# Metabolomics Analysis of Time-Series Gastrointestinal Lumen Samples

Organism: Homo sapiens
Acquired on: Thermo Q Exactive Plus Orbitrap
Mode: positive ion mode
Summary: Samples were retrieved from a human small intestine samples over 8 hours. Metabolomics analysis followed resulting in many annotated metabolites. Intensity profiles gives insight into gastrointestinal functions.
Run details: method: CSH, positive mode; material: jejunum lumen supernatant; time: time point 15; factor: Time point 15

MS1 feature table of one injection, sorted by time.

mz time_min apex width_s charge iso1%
510.2771 1.50 2.5e5 3 1 42
125.9867 1.50 1.7e5 16 - -
319.2259 1.50 1.2e5 4 - -
297.2436 1.52 5.5e5 4 1 25
342.3016 1.52 5.2e5 4 1 21
279.2331 1.52 3.9e5 4 1 21
436.3438 1.52 1.8e5 10 - -
329.2123 1.52 1.6e5 2 - -
350.3068 1.52 1.2e5 4 - -
318.2653 1.52 1.2e5 3 - -
355.2857 1.53 4.7e5 3 1 21
562.3974 1.53 2.7e5 3 1 31
263.2381 1.53 2.5e5 3 - -
305.2488 1.53 1.6e5 7 - -
515.3212 1.54 1.5e5 3 - -
214.0713 1.54 1.9e5 6 - -
601.3371 1.57 2.3e5 3 1 28
583.3268 1.57 2.1e5 3 - -
425.2160 1.57 1.4e5 3 - -
357.3012 1.57 3.7e5 3 1 23
448.2920 1.57 3.0e5 3 1 25
198.1775 1.57 2.6e5 17 - -
403.2342 1.57 1.7e5 3 - -
352.2473 1.57 1.6e5 3 - -
214.1497 1.59 4.9e5 4 - -
411.3235 1.59 1.3e5 3 - -
142.0043 1.60 2.6e5 4 - -
130.5868 1.60 2.4e5 4 - -
612.3272 1.60 2.3e5 4 - -
291.2330 1.60 2.2e5 6 - -
336.2909 1.60 1.7e5 4 - -
130.5899 1.60 1.6e5 3 - -
141.1391 1.60 1.5e5 8 - -
678.4817 1.60 1.3e5 4 - -
214.0319 1.61 5.1e5 11 - -
298.3480 1.61 1.7e5 3 - -
574.4339 1.61 1.4e5 3 - -
634.4548 1.62 4.0e5 3 - -
366.3383 1.62 3.1e5 3 - -
214.0714 1.62 1.9e5 3 - -
214.0747 1.63 4.5e5 52 - -
639.4619 1.63 4.1e5 3 1 36
548.3727 1.63 3.6e5 3 - -
214.1094 1.63 2.9e5 6 - -
396.3489 1.63 2.7e5 3 - -
209.1180 1.63 1.4e5 3 - -
480.3103 1.63 7.3e5 3 - -
165.0916 1.63 5.6e5 4 - -
347.1996 1.63 4.1e5 4 - -
410.3645 1.63 3.2e5 4 - -
499.4209 1.63 2.9e5 4 - -
187.0623 1.63 2.5e5 11 - -
512.3632 1.63 1.7e5 3 - -
384.3121 1.64 7.0e5 4 1 23
340.2860 1.64 2.9e5 4 - -
507.3311 1.64 2.2e5 3 - -
304.1789 1.64 1.3e5 3 - -
526.3160 1.65 6.6e5 8 1 51
470.3857 1.65 6.2e5 4 1 32
391.2259 1.65 4.2e5 4 - -
428.3384 1.65 3.4e5 3 - -
528.4276 1.65 3.3e5 4 1 25
142.0043 1.65 3.2e5 8 - -
542.4438 1.65 2.2e5 2 - -
122.0685 1.65 2.1e5 2 - -
365.2901 1.65 1.8e5 2 - -
147.0809 1.65 1.6e5 3 - -
498.4172 1.65 7.6e5 4 - -
135.1021 1.65 6.5e5 12 - -
139.1235 1.65 5.9e5 43 - -
481.3139 1.65 2.1e5 3 - -
400.3326 1.66 5.0e5 2 - -
412.3439 1.66 1.7e5 4 - -
598.3811 1.66 1.6e5 4 - -
214.0351 1.67 4.8e5 6 - -
480.3464 1.67 1.7e5 4 - -
196.1792 1.67 1.3e5 9 - -
216.9236 1.68 1.3e5 9 - -
449.3004 1.68 1.3e5 3 - -
346.8821 1.68 1.3e5 8 - -
375.3230 1.69 8.0e5 3 1 18
172.1339 1.69 1.3e5 2 - -
352.2473 1.69 1.3e5 3 - -
482.3623 1.71 4.2e5 4 1 22
214.1486 1.72 5.0e5 14 - -
214.0713 1.72 2.4e5 24 - -
438.2994 1.73 1.9e5 4 1 35
135.1021 1.74 5.9e5 10 1 12
284.3324 1.74 2.6e5 3 - -
427.2684 1.74 1.6e5 3 - -
391.2259 1.74 5.5e5 3 1 25
491.2937 1.74 2.0e5 3 - -
422.3127 1.74 1.7e5 3 - -
548.3734 1.78 3.5e5 4 1 29
198.1784 1.79 1.6e5 3 - -
600.3271 1.80 4.3e5 4 1 31
594.3101 1.80 1.6e5 4 1 20
359.3072 1.80 1.2e5 3 - -
427.3180 1.80 1.2e5 3 - -
127.5868 1.81 4.3e5 3 - -
